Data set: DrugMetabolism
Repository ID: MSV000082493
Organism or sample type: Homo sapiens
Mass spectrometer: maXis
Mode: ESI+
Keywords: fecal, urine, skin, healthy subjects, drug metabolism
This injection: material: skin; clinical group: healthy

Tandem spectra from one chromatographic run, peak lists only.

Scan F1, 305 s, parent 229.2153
# ≤ 10 %
117.0877	131.1039	83.0809	97.0969	191.1780	212.0614	97.0573	153.1259	159.1284	149.1311
# > 10 %
229.2153	89.0563	85.0967	103.0713

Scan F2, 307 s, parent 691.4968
# ≤ 10 %
689.4618	452.2761	261.1086	184.0714	688.4729	687.4603	365.1336	689.0857	507.3640	688.9188	353.2316	689.9287
# > 10 %
691.4935	451.2649

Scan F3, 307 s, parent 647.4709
# ≤ 10 %
645.4443	645.3975	644.4407	338.1089	645.3376	189.1023	644.9575	210.1127	227.1290	283.2603	644.2442	293.2079
# > 10 %
647.4691	337.1064

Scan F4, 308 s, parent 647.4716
# ≤ 10 %
645.4527	644.4286	338.1140	217.0963	644.2532	644.5237	117.0885	520.3176	95.0902	273.1863	633.4443	181.0778
# > 10 %
647.4714	337.1057

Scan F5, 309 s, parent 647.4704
# ≤ 10 %
645.4036	338.1137	177.1074	645.9034	644.4399	643.4184	644.4041	421.3409	135.0426	440.3574	383.1811	85.1022
# > 10 %
647.4694	337.1040

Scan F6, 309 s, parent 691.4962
# ≤ 10 %
689.4452	510.4184	689.3846	688.4205	688.4718	689.7501	688.5535	311.1610	689.9213	89.0565	384.2130	227.1260	505.3505
# > 10 %
691.4954

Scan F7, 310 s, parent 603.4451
# ≤ 10 %
600.4169	601.4224	601.3864	365.1382	311.1964	366.1447	261.1074	600.3307	600.4747	227.0879	301.1791	555.4203	133.0767
# > 10 %
603.4430

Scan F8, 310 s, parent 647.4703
# ≤ 10 %
645.4327	645.3893	644.4413	439.3593	644.4164	335.1933	333.1500	338.1108	177.1112	357.2389	470.3774	334.1504
# > 10 %
647.4693	337.1046

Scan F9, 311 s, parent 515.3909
# ≤ 10 %
512.3624	337.2382	371.2547	345.2370	279.2181	398.2722	463.8020	457.3266	303.2006	371.1732
# > 10 %
515.3900	513.3577

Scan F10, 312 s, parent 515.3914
# ≤ 10 %
397.2704	512.3586	255.0146	115.0743	496.4064	513.2551	255.1410	477.3794	124.1210	355.2672	439.2861	477.3471
# > 10 %
515.3898	513.3579

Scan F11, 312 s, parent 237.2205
# ≤ 10 %
123.1131	121.0946	97.0966	97.0562	125.0914	220.2278	189.0112	153.0946	191.1799
# > 10 %
237.2204	219.2045	163.0748	135.1097	149.1282

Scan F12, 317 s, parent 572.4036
# > 10 %
569.3626	569.8589	569.4021	570.4124	570.3574	175.1298	117.0870	337.1070	186.1211	570.8607	81.0279	244.1646	233.1740	157.1030

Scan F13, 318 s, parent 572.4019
# ≤ 10 %
81.0261	157.1020	233.1715	99.0782	118.0949	115.0719	569.3217	313.1987
# > 10 %
569.4004	570.4076	175.1320	117.0861	186.1237	569.8602

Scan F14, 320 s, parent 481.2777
# ≤ 10 %
444.3531	479.3307	461.3623	89.0553	425.3431	462.3748	479.3919	425.2159	135.1148	283.1675	478.3463
# > 10 %
481.2750	479.2612	443.3488

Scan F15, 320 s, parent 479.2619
# ≤ 10 %
459.3372	431.3508	425.3498	129.1248	461.3684	229.2049	229.1601	177.1071
# > 10 %
479.2617	477.3665	443.3494	423.1970	207.0948	125.0904

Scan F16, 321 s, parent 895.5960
# ≤ 10 %
891.5546	892.5703	892.6179	894.0388	412.4764	449.3689	574.2809	763.5280	873.5737	239.1616	559.2755
# > 10 %
895.5997	893.5679	893.6115

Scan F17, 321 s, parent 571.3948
# ≤ 10 %
214.1364	337.1011	347.1529	568.3992	568.3506	283.1681	117.0881	221.1397	555.4037	207.0685
# > 10 %
569.4034	115.0722	387.2430	185.1135

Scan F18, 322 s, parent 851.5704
# ≤ 10 %
847.5839	848.5939	483.3578	161.1146	559.3572	848.4268	743.3876	193.1244	313.1853	507.3584	589.4804
# > 10 %
851.5729	849.5544	848.5352

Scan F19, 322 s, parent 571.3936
# ≤ 10 %
156.0906	369.2437	563.3667	319.1482	261.1101
# > 10 %
569.4031	115.0719	185.1118	569.3280	81.0271	214.1375	243.1578	568.3977	568.3582

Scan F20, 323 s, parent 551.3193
# ≤ 10 %
549.3827	549.2958	549.3390	449.2495	495.2637	548.3554	209.1508	89.0570	133.0853	478.2466	451.2785	548.4022	510.3259
# > 10 %
551.3195

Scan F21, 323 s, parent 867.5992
# ≤ 10 %
863.5463	863.6097	865.5594	864.5818	865.6061	865.5049	864.0092	864.5299	371.2183	416.3700	688.4631
# > 10 %
867.5970	551.3150	552.3213

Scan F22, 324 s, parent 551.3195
# ≤ 10 %
477.2518	449.2522	451.2692	549.3654	548.3953	287.1519	509.3164	549.4619	251.1619	450.2580	452.2701	177.1107
# > 10 %
551.3192	549.3034

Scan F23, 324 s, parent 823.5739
# ≤ 10 %
820.5538	821.5577	821.5024	819.5719	819.9914	820.6339	819.5107	178.1188	365.1301	337.1026	822.0113	507.3342	821.6129
# > 10 %
823.5735

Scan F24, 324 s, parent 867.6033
# ≤ 10 %
865.5906	864.0249	865.3397	553.3210	177.1032	865.7087
# > 10 %
867.6017	551.3195	552.3194	863.6036	863.5289	865.6441	864.5441	864.6268

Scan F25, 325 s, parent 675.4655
# ≤ 10 %
673.4680	672.4739	673.4359	673.5180	133.0816	366.1373	673.7540	321.1840	395.3327	267.1541	463.3415
# > 10 %
675.4654	365.1358	337.1061

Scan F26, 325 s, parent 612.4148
# ≤ 10 %
610.4034	284.2597	215.1496	186.1232	609.4149	609.3370	89.0565	610.3275	133.0805	323.2538	609.4578	245.2230
# > 10 %
612.4139	283.2641

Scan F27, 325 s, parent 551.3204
# ≤ 10 %
548.3749	411.3751	147.1134	275.1670	549.4244	298.3449	339.1283	255.2042	277.1807	171.0630	248.2057
# > 10 %
551.3191	549.3074	549.3713

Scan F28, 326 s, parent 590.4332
# ≤ 10 %
146.1121	99.0759	137.1053	157.1185	101.0891	367.2700	411.3625
# > 10 %
587.4138	175.1321	588.4130	108.0811	166.1266	233.1752	117.0879

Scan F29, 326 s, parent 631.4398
# ≤ 10 %
628.4435	117.0886	355.0688	166.1243	368.1730	146.1138	167.1052	253.1769	278.7928	418.3172	137.1040	188.0963
# > 10 %
631.4387	629.4473

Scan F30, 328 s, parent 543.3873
# ≤ 10 %
540.3943	223.1132	325.2723	367.2722	80.0475	302.2069	193.1223	108.0790	220.0980	256.2292	490.2559	327.2137
# > 10 %
543.3888	541.3961

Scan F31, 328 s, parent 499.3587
# ≤ 10 %
497.2844	313.2789	483.3734	245.1348	261.1100	496.3329	233.0843	483.3412	497.8153	153.0897	461.1597	215.1322
# > 10 %
499.3613	497.3657

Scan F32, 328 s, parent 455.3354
# ≤ 10 %
437.3421	453.3421	452.3238	439.3502	395.3256	195.1131	438.3391	205.1994	452.3673	383.2950	313.2650	123.1131	453.2555
# > 10 %
455.3350

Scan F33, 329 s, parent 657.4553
# ≤ 10 %
655.4380	655.3890	654.7281	654.4269	654.4707	109.0998	339.1106	619.4943	115.0750	421.3123	310.2657	283.2600	411.2361
# > 10 %
657.4563

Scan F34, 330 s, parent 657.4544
# ≤ 10 %
655.4547	654.4551	654.4201	608.2521	261.1097	260.1371	108.0808	189.1162	311.1463	485.3697	203.0661	195.1006	265.1120
# > 10 %
657.4534

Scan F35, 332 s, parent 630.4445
# > 10 %
117.0870	215.1435	186.1204	157.0992	244.1624	233.1740	175.1317	273.1851	627.4384	99.0747	302.2117	81.0258	389.2463	447.2982

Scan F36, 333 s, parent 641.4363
# ≤ 10 %
639.4118	325.1944	337.1031	639.4689	638.4281	186.1264	639.9052	638.5079	175.1278	215.1416	611.7735	351.2367	630.9659
# > 10 %
641.4345

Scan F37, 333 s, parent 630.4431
# > 10 %
186.1221	117.0876	215.1438	244.1660	157.1012	175.1323	627.4155	115.0709	273.1868	389.2502	505.3349	81.0261	233.1731	621.4180

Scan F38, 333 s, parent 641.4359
# ≤ 10 %
325.2023	639.4267	337.0997	117.0876	639.8889	233.1760	195.1421	638.5018	639.5042	186.1209	175.1296	273.6944	638.4341
# > 10 %
641.4362

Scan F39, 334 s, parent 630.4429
# > 10 %
186.1227	215.1437	117.0868	175.1328	233.1729	244.1653	273.1877	115.0733	157.1001	425.3434	563.3719	302.2071	627.4463	425.3747

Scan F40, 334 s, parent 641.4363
# ≤ 10 %
639.4560	337.1017	186.1207	639.5197	639.3882	325.2057	638.6102	117.0864	483.3687	175.1376	291.2270	638.4213	623.4337
# > 10 %
641.4380

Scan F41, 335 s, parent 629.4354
# > 10 %
185.1163	117.0866	627.4425	627.3964	115.0733	186.1226	81.0264	214.1343	175.1310	311.1818	244.1667	233.1750	563.3682	272.1754

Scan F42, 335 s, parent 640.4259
# ≤ 10 %
637.4689	637.4360	638.5044	311.2943	467.3671	637.3530	637.9396	638.3408	638.4236	227.1270	387.1932
# > 10 %
640.4253	325.2003	337.1042

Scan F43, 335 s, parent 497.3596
# ≤ 10 %
439.3282	494.8398	481.3784	209.0883	261.1073	494.3098	382.2789	480.3683
# > 10 %
497.3617	495.3444	381.2748	494.5607	440.3303	423.2863

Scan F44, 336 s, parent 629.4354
# > 10 %
627.4037	627.9014	185.1144	627.4567	115.0714	447.2931	626.4061	629.4321	214.1359	626.9147	117.0865	156.0942	175.1317	387.2366

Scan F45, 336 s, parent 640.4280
# ≤ 10 %
637.3356	637.5068	638.4474	637.4366	637.4810	638.3903	337.1107	245.1387	159.1378	326.2078	137.1139	638.3469
# > 10 %
640.4249	325.1969

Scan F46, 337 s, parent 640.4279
# ≤ 10 %
638.4346	193.1194	325.1903	265.1541	337.0992	339.2545	638.5933	192.9924	186.1260
# > 10 %
640.4261	637.4921	637.3837	311.2882	638.5317

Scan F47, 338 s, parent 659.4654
# > 10 %
186.1219	657.4626	117.0878	244.1626	81.0257	99.0769	409.2686	157.0978	175.1275	563.3766	235.1612	267.1735	215.1374	389.2529

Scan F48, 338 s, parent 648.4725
# ≤ 10 %
278.9921	645.4666	108.0828	262.1963	195.1472	115.0712	99.0760
# > 10 %
337.1046	175.1307	338.1087	137.1040	117.0865	204.1542	233.1754

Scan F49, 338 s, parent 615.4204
# > 10 %
613.4595	81.0255	200.1153	87.0402	612.4081	117.0889	115.0685	186.1233	175.1285	201.1230	425.3480	233.1721	99.0730	457.3002

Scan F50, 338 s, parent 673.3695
# ≤ 10 %
365.1357	617.2941	117.0861	671.7024	295.2608	409.2085	196.1373	451.3294	669.4544
# > 10 %
670.4550	673.3660	670.9566	671.4588	407.2020

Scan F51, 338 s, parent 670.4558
# ≤ 10 %
668.5013	365.1383	668.5554	165.1157	325.1861	271.0562	286.8613	396.3788
# > 10 %
670.4547	667.4519	667.7881	668.1303	668.4575	407.2000

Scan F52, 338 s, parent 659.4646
# > 10 %
186.1215	117.0869	175.1315	215.1440	244.1667	657.4872	233.1751	247.8293	302.2071	157.1025	99.0774	447.2935	331.2291	505.3351

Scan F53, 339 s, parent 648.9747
# ≤ 10 %
166.1245	99.0772	204.1505	233.1755	647.4183	87.0398	101.0902
# > 10 %
337.1058	117.0865	175.1301	108.0803	137.1047	338.1085	115.0713

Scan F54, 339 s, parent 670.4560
# ≤ 10 %
668.4608	667.9680	617.3052	407.2007	667.1163	365.1410	668.5646	655.4666	186.1246	233.0283
# > 10 %
670.4550	667.4520	668.1248	667.7916

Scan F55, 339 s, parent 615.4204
# > 10 %
615.4273	613.4518	200.1229	81.0248	612.4252	117.0868	203.1305	229.1393	341.1902	319.1877	597.5070	612.4941	171.0904	612.9202

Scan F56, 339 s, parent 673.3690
# ≤ 10 %
673.3737
# > 10 %
670.4551	670.9559	671.4576

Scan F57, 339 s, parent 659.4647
# > 10 %
186.1237	117.0869	215.1444	244.1664	175.1315	81.0268	273.1871	657.4854	302.2074	233.1742	401.2177	447.2927	115.0723	157.0994

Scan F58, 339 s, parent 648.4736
# ≤ 10 %
262.1997	291.2131
# > 10 %
337.1048	175.1310	117.0868	137.1036	233.1734	108.0810	204.1546	338.1061	234.1768	645.4620	115.0736	157.1201

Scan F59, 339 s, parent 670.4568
# ≤ 10 %
668.4513	668.1227	668.4843	667.5141	667.9489	325.1945	667.3768	668.4010	668.7866	667.6242	166.1270
# > 10 %
670.4555	667.4513	667.7932

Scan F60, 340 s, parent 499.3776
# ≤ 10 %
381.2746	496.3479	439.3201	261.1048	479.3694	95.0805	235.1382	496.3075	207.1743	441.3308	136.0741
# > 10 %
499.3747	497.3793	497.3636

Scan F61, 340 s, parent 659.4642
# > 10 %
117.0880	186.1229	215.1451	244.1663	157.1010	657.4846	175.1329	273.1813	233.1735	81.0261	447.2953	302.2079	99.0764	331.2244

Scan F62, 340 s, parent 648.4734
# > 10 %
337.1042	117.0869	175.1306	108.0817	233.1737	204.1528	166.1262	137.1030	338.1115	87.0393	645.4679	291.2157	115.0706	157.1171

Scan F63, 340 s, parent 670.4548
# ≤ 10 %
667.7908	667.4647	668.1272	668.4598	157.1008	359.0293	115.0726	365.1455	175.1314	667.9813	273.1861	299.1515	271.2705
# > 10 %
670.4572

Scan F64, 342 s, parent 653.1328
# ≤ 10 %
117.0873	233.1726	115.0693	215.1472	651.4495	108.0835	649.4287	166.1269	157.1000	157.1203	262.1942
# > 10 %
337.1042	338.1078	175.1307

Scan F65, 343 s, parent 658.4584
# > 10 %
185.1145	186.1229	215.1430	244.1653	115.0704	117.0880	214.1378	243.1610	655.4334	273.1848	447.2954	81.0261	175.1291	99.0757

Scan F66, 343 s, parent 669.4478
# ≤ 10 %
667.1079	666.4283	175.1252	186.1219	365.1342	667.3705	273.1892	389.2504	433.3508
# > 10 %
669.4474	667.4526	667.7914	667.5096	666.5013

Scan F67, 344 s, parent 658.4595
# > 10 %
655.4317	655.9349	656.4342	185.1151	115.0709	447.2951	244.1646	214.1350	467.3069	81.0265	247.8327	656.9333	496.3306	156.0929

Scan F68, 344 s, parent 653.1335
# ≤ 10 %
217.1031	108.0825	651.4376	215.1473	233.1745	166.1233	339.1122	196.1371	505.3364	175.1323	99.0762
# > 10 %
337.1049	338.1088	117.0885

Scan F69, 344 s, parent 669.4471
# ≤ 10 %
115.0725	666.4750	563.3741	666.4473
# > 10 %
667.4538	667.7858	669.4484	667.5045	483.3669	653.4638	459.3200	667.0733	415.2371	397.2267

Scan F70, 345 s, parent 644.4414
# > 10 %
117.0869	108.0822	175.1323	87.0388	137.1043	233.1776	641.4375	157.1201	200.1204	99.0768	115.0688	203.1269	101.0926	642.4286

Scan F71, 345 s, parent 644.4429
# > 10 %
117.0881	175.1300	108.0817	233.1732	87.0390	137.1041	166.1269	200.1216	115.0709	261.1691	641.4443	291.2176	99.0741	204.1526

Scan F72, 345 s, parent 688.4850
# > 10 %
117.0872	186.1212	157.1014	175.1299	685.4563	81.0269	233.1721	447.2962	215.1460	688.4769	273.1854	244.1663	137.1049	99.0748

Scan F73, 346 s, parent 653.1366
# ≤ 10 %
175.1315	137.1036	215.1457	166.1244	447.2996	115.0707	195.8035	651.4521	157.1193
# > 10 %
337.1042	338.1077	117.0870	108.0823	233.1745

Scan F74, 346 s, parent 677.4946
# ≤ 10 %
204.1517	338.1118	87.0394	166.1243	137.1049	118.0906
# > 10 %
365.1360	337.1040	233.1730	366.1406	175.1320	108.0814	675.4491	117.0874

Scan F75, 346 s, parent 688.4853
# > 10 %
186.1227	117.0879	244.1650	215.1426	273.1881	175.1310	685.4529	233.1721	389.2549	157.1195	99.0757	206.1407	447.2921	302.2063

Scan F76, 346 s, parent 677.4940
# > 10 %
365.1347	337.1045	175.1321	233.1745	117.0884	204.1530	366.1417	137.1028	262.1966	108.0817	166.1243	675.4464	234.1746	291.2155

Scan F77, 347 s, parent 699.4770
# ≤ 10 %
697.5400	337.0979	697.0013	697.5046	175.1290	447.2916	696.5441	696.4589	509.3846	441.3680	117.0859	697.3553	415.2399
# > 10 %
699.4772

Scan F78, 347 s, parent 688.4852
# > 10 %
186.1218	175.1310	244.1657	215.1454	117.0870	273.1866	157.1035	389.2517	447.2902	233.1781	302.2107	621.4232	563.3774	448.2943

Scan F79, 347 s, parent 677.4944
# > 10 %
365.1354	175.1313	117.0882	233.1736	137.1025	204.1535	108.0813	337.1041	166.1243	115.0717	157.1208	99.0754	338.1092	262.1948

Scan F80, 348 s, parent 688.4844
# > 10 %
186.1225	117.0874	215.1437	273.1867	244.1668	175.1315	447.2918	389.2529	157.0995	233.1717	302.2062	81.0262	686.4508	621.4224

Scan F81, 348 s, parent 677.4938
# > 10 %
365.1355	117.0868	233.1738	175.1318	337.1045	204.1535	108.0822	137.1037	166.1241	366.1425	262.1955	115.0709	291.2139	99.0746

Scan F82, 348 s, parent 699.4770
# ≤ 10 %
697.5019	696.9991	696.4578	244.1638	337.1049	401.2393	175.1350	302.2049	696.5164	191.1239	563.3766	697.4207	303.0246
# > 10 %
699.4764

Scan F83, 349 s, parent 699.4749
# ≤ 10 %
697.5026	117.0856	697.0043	697.4407	621.4199	696.4807	389.2527	696.5402	175.1239	157.1012	186.1299	157.1222	337.1012
# > 10 %
699.4749

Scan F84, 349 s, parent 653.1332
# ≤ 10 %
117.0862	137.1042	233.1742	215.1471	166.1251	186.1237	505.3329	195.1461	195.8024	447.2980
# > 10 %
337.1051	338.1081	175.1328	108.0826

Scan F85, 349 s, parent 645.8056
# > 10 %
117.0868	175.1310	108.0820	137.1048	337.1019	99.0757	233.1724	166.1248	642.4238	291.2127	157.1173	101.0925	87.0360	115.0694

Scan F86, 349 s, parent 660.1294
# > 10 %
657.4866	117.0883	438.2876	467.3139	657.4531	267.1749	447.2946	505.3345	302.2079	389.2496	496.3267	438.7920	273.1858	247.8253

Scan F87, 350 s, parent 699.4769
# ≤ 10 %
697.4902	697.5445	273.1864	185.1124	697.9719	156.0928	186.1221	291.2158	472.3954	243.1438	695.5126	669.7026	337.1045
# > 10 %
699.4755

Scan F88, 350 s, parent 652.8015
# ≤ 10 %
175.1328	117.0874	233.1727	215.1480	108.0817	137.1032	505.3369	447.2887	81.0263	186.1257	649.4421
# > 10 %
337.1048	338.1106	166.1248

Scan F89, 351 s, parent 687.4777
# > 10 %
684.4521	684.9522	685.4556	185.1150	215.1419	214.1362	115.0724	244.1642	117.0871	243.1566	685.9565	186.1247	157.1173	389.2504

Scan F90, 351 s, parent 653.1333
# ≤ 10 %
137.1021	117.0868	166.1266	215.1440	233.1757	244.1674	389.2551	195.1479	99.0760	273.1874
# > 10 %
337.1048	338.1058	108.0817	175.1303

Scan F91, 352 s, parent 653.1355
# ≤ 10 %
99.0765	215.1469	186.1219	195.1479	195.8040	273.1854	166.1271
# > 10 %
337.1047	338.1077	117.0877	108.0808	175.1304	233.1746	137.1027
